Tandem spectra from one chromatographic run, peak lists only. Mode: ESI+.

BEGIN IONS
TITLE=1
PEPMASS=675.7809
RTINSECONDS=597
117.088 370
374.220 377
377.206 365
403.240 437
409.258 350
432.259 532
445.261 423
447.285 508
461.281 405
467.292 427
490.299 516
505.320 372
519.319 532
653.421 849
653.758 999
654.427 441
658.423 499
673.088 336
END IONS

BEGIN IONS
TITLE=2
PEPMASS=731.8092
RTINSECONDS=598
115.073 9
117.088 14
133.082 12
157.118 11
197.109 10
233.171 10
380.229 14
402.243 15
417.256 9
475.300 11
491.306 10
521.317 10
570.354 10
621.402 10
682.775 11
683.110 14
683.776 9
731.809 999
END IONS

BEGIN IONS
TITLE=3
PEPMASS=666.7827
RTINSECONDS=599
115.073 397
177.110 599
313.190 700
389.243 659
391.224 446
409.256 416
410.255 664
438.281 438
439.271 583
447.284 917
449.264 432
468.290 696
505.321 522
621.407 686
663.090 665
663.426 724
663.759 999
664.094 693
END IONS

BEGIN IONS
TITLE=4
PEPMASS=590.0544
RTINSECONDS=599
108.085 12
117.089 26
175.134 10
313.193 15
331.200 14
371.231 14
389.244 29
409.262 22
409.761 10
438.278 11
445.268 10
447.283 36
448.291 10
467.296 15
496.319 13
505.324 16
563.369 30
590.054 999
END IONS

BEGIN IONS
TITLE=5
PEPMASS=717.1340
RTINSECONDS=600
117.087 12
175.128 10
177.110 10
347.192 13
361.208 10
389.242 11
396.232 10
424.261 11
425.247 12
439.269 10
445.272 10
447.280 11
463.279 10
668.100 12
668.433 18
668.775 12
669.104 10
717.135 999
END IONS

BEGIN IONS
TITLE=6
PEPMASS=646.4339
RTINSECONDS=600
117.089 708
133.084 379
380.238 402
388.233 380
389.243 577
405.240 549
409.262 639
417.257 671
438.277 397
446.275 999
446.780 410
447.283 701
463.279 534
467.301 502
475.294 864
496.318 419
505.322 491
562.358 382
END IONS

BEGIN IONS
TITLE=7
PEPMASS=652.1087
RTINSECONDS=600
175.129 348
186.120 407
313.191 380
331.203 362
380.240 465
388.236 642
389.242 999
409.259 435
446.275 370
447.284 749
475.300 579
475.797 423
503.306 381
505.324 653
563.367 737
621.410 733
622.411 424
637.404 357
END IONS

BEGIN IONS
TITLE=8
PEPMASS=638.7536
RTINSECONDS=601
117.089 17
205.140 9
361.211 8
371.231 14
380.238 9
389.246 17
390.251 8
409.253 10
419.255 10
447.285 18
453.286 11
453.784 8
477.294 14
505.328 26
569.373 9
635.152 9
635.404 9
638.754 999
END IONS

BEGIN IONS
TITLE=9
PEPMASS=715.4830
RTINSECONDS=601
115.074 310
175.129 282
186.122 297
389.243 287
396.734 230
433.264 238
447.286 490
454.275 245
483.291 321
497.307 223
563.367 243
621.412 231
668.101 328
668.438 226
679.445 270
711.794 551
712.124 240
712.455 999
END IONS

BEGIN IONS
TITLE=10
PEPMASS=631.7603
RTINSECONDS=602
117.089 657
175.130 461
337.203 469
361.215 445
389.244 681
395.244 891
409.259 618
409.766 423
419.254 780
424.267 492
438.282 525
447.285 756
453.283 999
453.784 463
467.303 780
477.297 495
482.306 775
482.803 452
END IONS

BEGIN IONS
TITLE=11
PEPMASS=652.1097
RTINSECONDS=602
175.130 401
388.240 426
389.246 884
405.240 549
409.259 516
446.276 442
447.286 533
463.285 631
505.324 494
521.320 455
621.408 409
648.411 448
648.751 581
649.089 503
649.415 999
649.662 864
649.916 792
650.162 459
END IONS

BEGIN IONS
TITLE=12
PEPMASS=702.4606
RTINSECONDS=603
99.080 8
115.074 9
117.088 13
133.084 10
175.129 12
197.112 8
375.228 8
389.242 12
432.260 11
433.269 10
438.279 8
447.284 13
461.284 8
526.331 8
548.842 10
549.345 8
665.427 9
702.461 999
END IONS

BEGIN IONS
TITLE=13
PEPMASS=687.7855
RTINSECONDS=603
115.074 20
117.088 22
233.171 22
361.212 22
375.240 17
389.246 16
395.239 21
419.255 27
424.268 29
447.287 16
454.280 15
491.314 15
505.326 18
638.752 24
639.089 32
639.421 20
671.418 15
687.785 999
END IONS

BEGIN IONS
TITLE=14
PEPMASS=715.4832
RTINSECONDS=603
305.150 405
331.202 423
367.212 410
389.245 441
425.254 541
447.285 563
454.280 568
483.300 564
505.325 614
563.366 713
621.403 630
622.406 407
653.398 521
679.446 535
711.447 605
711.790 999
712.127 553
712.458 955
END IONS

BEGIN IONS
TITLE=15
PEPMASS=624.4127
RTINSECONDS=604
108.084 18
117.088 20
313.198 22
371.233 18
389.245 24
402.244 24
429.276 24
431.276 20
447.288 31
455.977 17
477.982 17
505.327 18
539.995 41
549.346 20
558.007 29
621.409 24
622.018 306
624.411 999
END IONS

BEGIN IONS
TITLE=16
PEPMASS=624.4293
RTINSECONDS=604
99.080 15
117.092 19
175.132 15
233.175 15
351.228 14
389.254 19
402.262 20
409.269 13
431.279 16
431.785 16
447.296 20
460.302 21
505.340 15
540.017 28
607.409 24
621.423 22
622.037 227
624.429 999
END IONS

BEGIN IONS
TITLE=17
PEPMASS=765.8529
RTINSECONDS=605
144.080 19
233.172 14
395.252 13
417.270 17
439.281 13
461.300 14
475.307 13
555.368 13
688.469 13
702.148 18
716.815 21
717.153 26
717.491 28
717.820 23
718.147 16
730.479 14
753.500 13
765.853 999
END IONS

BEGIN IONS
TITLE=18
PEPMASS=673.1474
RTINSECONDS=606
108.091 14
117.095 21
175.139 13
233.183 11
371.253 15
389.272 12
409.283 12
424.282 13
424.792 12
433.296 12
447.307 18
504.338 11
505.359 26
624.446 13
624.779 14
651.456 13
671.460 25
673.146 999
END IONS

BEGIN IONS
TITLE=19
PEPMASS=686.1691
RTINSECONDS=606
117.097 474
157.127 482
389.263 531
409.279 538
410.273 560
417.278 578
439.294 999
447.307 781
467.324 582
468.318 497
497.340 493
505.354 545
563.399 772
681.470 591
682.481 599
682.811 571
683.147 817
683.478 584
END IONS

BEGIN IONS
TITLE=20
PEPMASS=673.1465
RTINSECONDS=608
388.259 8
389.265 13
417.278 11
431.292 13
433.293 10
446.300 12
447.312 15
460.313 9
475.327 10
475.827 9
504.843 9
505.350 17
533.368 10
594.408 8
621.436 10
624.443 9
671.465 9
673.146 999
END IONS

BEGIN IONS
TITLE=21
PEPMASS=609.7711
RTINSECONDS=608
87.050 12
99.084 14
115.079 13
117.096 21
331.219 18
389.264 26
409.283 29
438.303 17
447.311 14
467.327 13
487.337 14
505.348 28
506.354 15
525.373 13
563.396 20
564.395 15
608.086 12
609.770 999
END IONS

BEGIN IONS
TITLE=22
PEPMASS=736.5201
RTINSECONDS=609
133.089 15
361.230 13
395.267 18
405.255 20
417.271 21
424.287 14
439.291 17
439.794 15
446.300 12
447.309 12
453.308 13
490.327 12
504.341 17
687.483 23
687.818 40
688.155 51
688.487 25
736.520 999
END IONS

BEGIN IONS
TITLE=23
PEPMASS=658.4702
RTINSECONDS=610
313.207 18
361.230 12
371.249 13
380.261 12
389.266 25
409.277 12
419.275 12
424.283 14
447.306 18
453.303 18
453.814 12
477.323 13
482.330 13
505.351 19
535.366 13
563.397 19
621.435 18
658.468 999
END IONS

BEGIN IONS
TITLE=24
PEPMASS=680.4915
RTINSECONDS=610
115.080 369
233.180 380
313.206 616
381.244 349
409.278 350
410.272 336
410.773 338
438.301 358
439.293 449
447.309 617
449.293 358
468.316 486
468.819 341
505.356 347
658.136 999
658.462 902
658.799 343
678.464 607
END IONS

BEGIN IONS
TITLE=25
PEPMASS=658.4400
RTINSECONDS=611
117.089 20
175.133 17
366.224 10
389.247 20
395.245 9
409.263 10
419.257 17
445.271 9
447.290 16
453.288 13
467.308 11
477.304 13
482.312 11
505.330 20
511.328 10
563.370 11
651.424 12
658.440 999
END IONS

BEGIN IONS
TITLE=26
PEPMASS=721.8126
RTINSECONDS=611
115.074 12
133.085 15
347.198 15
388.237 13
417.263 18
431.256 13
463.283 14
475.308 13
482.305 16
504.322 18
504.825 13
672.785 14
673.113 25
673.445 38
673.780 14
719.207 14
719.468 15
721.812 999
END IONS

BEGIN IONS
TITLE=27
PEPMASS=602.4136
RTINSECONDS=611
117.089 448
186.116 351
233.169 369
313.194 454
331.205 477
371.238 523
380.241 607
380.744 376
389.247 999
409.260 565
409.765 369
438.283 704
438.781 412
447.288 733
448.294 414
467.303 546
496.326 414
505.330 683
END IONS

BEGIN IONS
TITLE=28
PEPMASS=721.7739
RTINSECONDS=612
108.076 11
117.084 13
157.110 12
177.099 11
403.221 12
405.221 14
431.240 10
447.264 14
477.277 14
505.300 10
548.323 12
563.342 10
672.746 22
673.076 29
673.416 32
673.739 11
709.432 10
721.774 999
END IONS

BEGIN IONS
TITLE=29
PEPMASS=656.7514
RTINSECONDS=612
117.084 626
186.114 574
233.160 533
361.200 668
389.227 649
409.240 732
424.245 729
447.267 999
453.268 567
477.275 579
482.281 664
505.304 883
563.343 573
593.349 622
609.702 530
621.380 554
622.388 497
651.390 771
END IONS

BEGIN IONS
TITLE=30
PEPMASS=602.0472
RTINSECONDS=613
117.084 452
175.122 438
313.177 510
331.190 654
380.222 616
389.226 999
409.241 726
409.740 545
438.259 979
438.762 406
447.266 914
448.270 355
467.277 916
467.780 400
496.298 476
496.801 379
505.301 641
545.334 428
END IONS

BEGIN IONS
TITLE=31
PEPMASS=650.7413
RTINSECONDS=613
117.086 517
313.178 464
331.188 478
361.196 570
366.206 635
389.224 854
409.240 630
409.740 469
419.234 514
424.246 819
438.260 520
447.260 999
453.266 757
467.279 549
482.285 521
482.788 458
505.303 524
511.301 784
END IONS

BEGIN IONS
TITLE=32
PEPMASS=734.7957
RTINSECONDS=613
117.084 398
186.114 355
351.200 471
396.212 347
409.242 362
438.258 496
447.264 483
454.256 406
483.272 442
505.300 442
653.365 348
665.402 330
687.419 347
731.104 757
731.437 999
731.770 826
732.112 392
732.445 399
END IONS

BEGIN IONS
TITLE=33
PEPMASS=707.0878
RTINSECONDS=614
108.076 18
117.082 15
361.193 16
389.221 14
424.237 15
447.254 20
477.265 18
482.273 19
497.283 15
562.324 14
593.336 14
651.379 17
658.061 27
658.391 44
658.725 50
659.063 25
659.391 14
707.088 999
END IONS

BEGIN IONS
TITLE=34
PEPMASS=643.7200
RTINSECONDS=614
108.077 17
115.066 26
117.082 19
375.202 15
380.215 17
389.221 28
400.232 16
409.230 15
429.250 19
431.243 19
438.751 16
447.257 30
489.284 23
491.281 20
505.295 29
621.367 20
641.866 18
643.720 999
END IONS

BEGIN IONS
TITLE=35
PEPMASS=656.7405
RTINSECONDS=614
117.083 534
361.191 558
380.216 677
389.221 675
395.219 835
409.235 838
419.229 485
424.236 621
431.245 516
447.261 769
453.257 694
477.264 579
482.276 542
505.296 774
535.306 578
621.371 482
651.377 999
653.387 499
END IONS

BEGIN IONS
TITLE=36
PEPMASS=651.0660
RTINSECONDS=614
117.083 999
313.174 579
342.190 479
361.194 434
373.205 613
389.220 613
395.217 883
409.233 440
419.225 774
424.236 743
431.239 497
438.250 474
447.259 767
453.255 617
477.269 546
482.277 800
540.310 453
649.374 548
END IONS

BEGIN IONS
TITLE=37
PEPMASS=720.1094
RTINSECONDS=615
99.072 544
175.118 602
374.697 553
389.218 711
431.241 555
447.260 853
461.255 628
490.272 592
505.292 630
519.294 543
621.374 548
672.728 732
673.400 536
679.409 655
716.415 999
716.749 805
717.084 922
717.414 535
END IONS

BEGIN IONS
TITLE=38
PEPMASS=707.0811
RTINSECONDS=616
117.080 12
175.118 12
389.217 9
419.224 8
431.239 10
433.239 9
439.236 10
447.253 13
453.248 9
468.259 10
497.277 15
526.796 11
658.393 14
658.722 17
659.058 9
674.885 11
675.135 9
707.081 999
END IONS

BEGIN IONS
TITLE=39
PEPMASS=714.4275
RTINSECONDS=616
115.065 403
371.210 443
389.217 620
403.214 414
410.220 411
432.229 708
432.730 646
433.238 393
447.253 427
461.248 633
490.266 433
505.292 453
519.286 609
658.050 661
658.391 558
692.063 505
692.406 999
712.407 413
END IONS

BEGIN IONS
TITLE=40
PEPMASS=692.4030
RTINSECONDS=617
117.079 18
175.116 16
186.107 16
402.218 14
438.246 14
445.241 16
446.238 11
447.249 20
453.249 12
475.257 13
505.279 12
607.349 15
621.361 13
643.380 14
643.710 13
644.040 25
644.376 23
692.403 999
END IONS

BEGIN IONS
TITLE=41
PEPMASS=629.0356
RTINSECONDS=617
87.038 16
115.065 17
158.951 17
175.113 29
233.154 16
351.187 20
380.714 18
389.213 49
447.250 31
448.257 20
467.266 16
496.284 17
505.288 61
524.790 17
563.325 29
621.362 35
627.353 50
629.034 999
END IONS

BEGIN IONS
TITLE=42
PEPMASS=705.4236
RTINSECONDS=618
389.215 744
391.191 490
410.217 575
439.235 848
447.249 999
449.230 500
468.255 875
505.287 539
526.293 678
563.323 525
621.360 564
658.051 670
658.380 585
679.394 539
681.376 724
701.734 575
702.072 510
702.735 605
END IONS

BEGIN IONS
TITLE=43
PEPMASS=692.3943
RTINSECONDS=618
117.079 10
359.182 9
389.212 10
405.199 11
409.222 12
446.235 11
447.245 13
475.254 18
504.271 13
505.283 10
533.285 10
563.316 14
579.307 9
621.352 9
637.343 8
644.034 9
679.384 11
692.394 999
END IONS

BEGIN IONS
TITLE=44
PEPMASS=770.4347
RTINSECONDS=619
380.704 14
381.692 17
424.231 17
475.259 19
483.748 13
496.267 18
619.339 13
692.056 15
695.381 13
706.730 21
716.391 20
721.409 16
721.744 35
722.078 38
722.412 15
722.744 17
767.427 25
770.434 999
END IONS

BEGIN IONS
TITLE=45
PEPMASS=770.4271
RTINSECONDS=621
133.071 17
175.112 19
179.093 18
367.179 19
419.211 17
447.229 23
476.236 15
483.760 14
489.256 21
563.798 17
621.345 16
692.392 26
692.719 17
721.394 24
721.731 16
722.398 14
755.427 15
770.428 999
END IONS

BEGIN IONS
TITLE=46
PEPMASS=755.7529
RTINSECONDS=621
117.076 17
388.195 16
395.702 14
403.199 13
417.221 15
419.214 13
449.220 14
463.236 17
535.278 13
677.381 21
692.055 17
692.387 14
707.060 42
707.395 59
707.728 14
708.724 14
750.435 13
755.754 999
END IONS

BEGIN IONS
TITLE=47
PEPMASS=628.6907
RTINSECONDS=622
117.078 12
331.171 9
371.200 9
380.199 9
380.702 8
389.206 16
409.218 12
409.720 8
438.238 15
438.740 8
447.244 24
467.260 15
497.277 7
505.280 16
506.283 7
563.314 14
621.352 16
628.690 999
END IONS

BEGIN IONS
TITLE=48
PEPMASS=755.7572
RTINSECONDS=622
99.069 18
305.133 12
351.187 14
417.715 14
431.231 12
463.235 13
468.241 16
526.273 12
535.283 11
651.359 14
677.376 15
706.725 19
707.066 22
707.397 33
707.739 18
709.388 16
753.417 14
755.757 999
END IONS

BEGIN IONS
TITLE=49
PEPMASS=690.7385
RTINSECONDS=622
117.077 513
371.199 546
380.206 573
389.205 999
409.217 636
438.238 849
446.234 878
447.244 853
475.250 765
504.272 527
505.278 938
521.272 489
563.313 488
621.353 553
643.697 896
644.027 557
687.380 557
687.718 543
END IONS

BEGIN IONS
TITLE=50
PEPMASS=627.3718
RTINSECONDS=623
117.079 404
331.171 454
380.201 685
389.208 817
409.221 505
409.726 530
438.237 561
438.742 415
447.242 999
448.250 383
467.257 806
467.759 388
496.272 700
505.280 863
525.289 368
563.312 812
621.349 750
622.357 340
END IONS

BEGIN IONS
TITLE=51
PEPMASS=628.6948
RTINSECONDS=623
117.080 8
313.164 13
371.203 8
380.205 12
389.210 19
390.213 7
409.221 14
438.240 17
438.746 9
447.247 21
467.262 11
467.761 7
496.279 12
496.777 10
505.282 22
563.316 15
621.356 21
628.695 999
END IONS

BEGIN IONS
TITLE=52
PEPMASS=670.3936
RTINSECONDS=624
117.078 356
157.104 344
175.115 367
366.189 506
389.209 668
395.208 924
409.224 999
419.217 428
424.225 752
424.729 352
438.238 434
447.245 411
453.246 753
467.257 495
477.255 469
482.763 385
511.282 432
628.691 345
END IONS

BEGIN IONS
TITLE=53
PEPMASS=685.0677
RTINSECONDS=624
117.077 899
157.104 526
351.195 544
380.209 591
380.705 593
417.215 783
438.240 709
446.238 904
447.243 642
463.243 557
467.259 665
504.271 999
533.290 747
629.023 539
663.050 927
663.376 794
682.701 580
683.055 704
END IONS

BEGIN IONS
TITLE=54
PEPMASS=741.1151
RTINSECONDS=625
117.084 10
133.076 10
175.120 8
395.224 9
403.220 15
409.237 8
424.248 9
447.264 12
475.268 10
563.338 9
669.904 8
677.402 12
681.401 8
692.087 15
692.418 22
692.755 15
693.089 8
741.115 999
END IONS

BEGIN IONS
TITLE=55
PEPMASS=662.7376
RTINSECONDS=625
361.195 14
375.208 14
389.221 22
402.235 19
402.739 18
431.244 17
438.256 22
447.261 20
460.766 14
489.279 28
489.792 16
491.283 23
496.297 17
505.294 17
563.341 23
621.383 15
643.387 15
662.736 999
END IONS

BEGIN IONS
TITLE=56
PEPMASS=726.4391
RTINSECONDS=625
99.074 15
372.216 14
389.214 13
395.225 18
417.241 14
453.259 28
477.272 17
511.298 23
651.374 17
677.410 49
677.747 73
678.077 45
678.416 48
689.645 17
706.771 14
707.425 20
723.437 14
726.441 999
END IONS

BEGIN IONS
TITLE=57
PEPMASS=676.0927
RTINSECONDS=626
380.219 402
389.223 700
419.233 427
438.257 679
438.753 435
447.264 637
453.263 784
477.272 642
505.302 465
506.300 436
535.310 422
540.318 496
563.336 560
621.370 436
628.718 999
629.047 420
629.386 474
665.399 471
END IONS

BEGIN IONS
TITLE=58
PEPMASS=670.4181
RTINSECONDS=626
117.084 482
337.184 422
380.220 765
389.223 510
395.222 863
419.231 957
424.240 710
424.742 431
438.253 627
447.259 465
453.261 999
453.760 552
460.768 563
467.275 450
477.271 519
496.296 521
505.296 478
667.392 420
END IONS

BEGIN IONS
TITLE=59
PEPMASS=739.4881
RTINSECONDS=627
313.191 476
389.237 499
403.233 500
409.253 560
432.255 577
461.273 550
467.296 527
490.294 614
548.832 477
621.396 582
679.440 987
692.115 734
692.441 804
735.800 999
736.135 801
736.472 951
736.797 560
737.471 622
END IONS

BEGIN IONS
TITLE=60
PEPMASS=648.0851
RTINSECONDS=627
117.087 35
313.189 28
331.203 29
371.231 26
389.239 50
409.248 25
438.272 29
438.775 26
447.276 27
467.794 34
496.316 30
563.362 23
621.399 28
622.403 26
628.733 85
629.077 48
629.415 31
648.084 999
END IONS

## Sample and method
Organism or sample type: Mus musculus
MS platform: maXis
Treatment: 2FL in drinking water
Time: day of treatment: d3
Method: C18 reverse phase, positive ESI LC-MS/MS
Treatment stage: Treatment
Material: feces
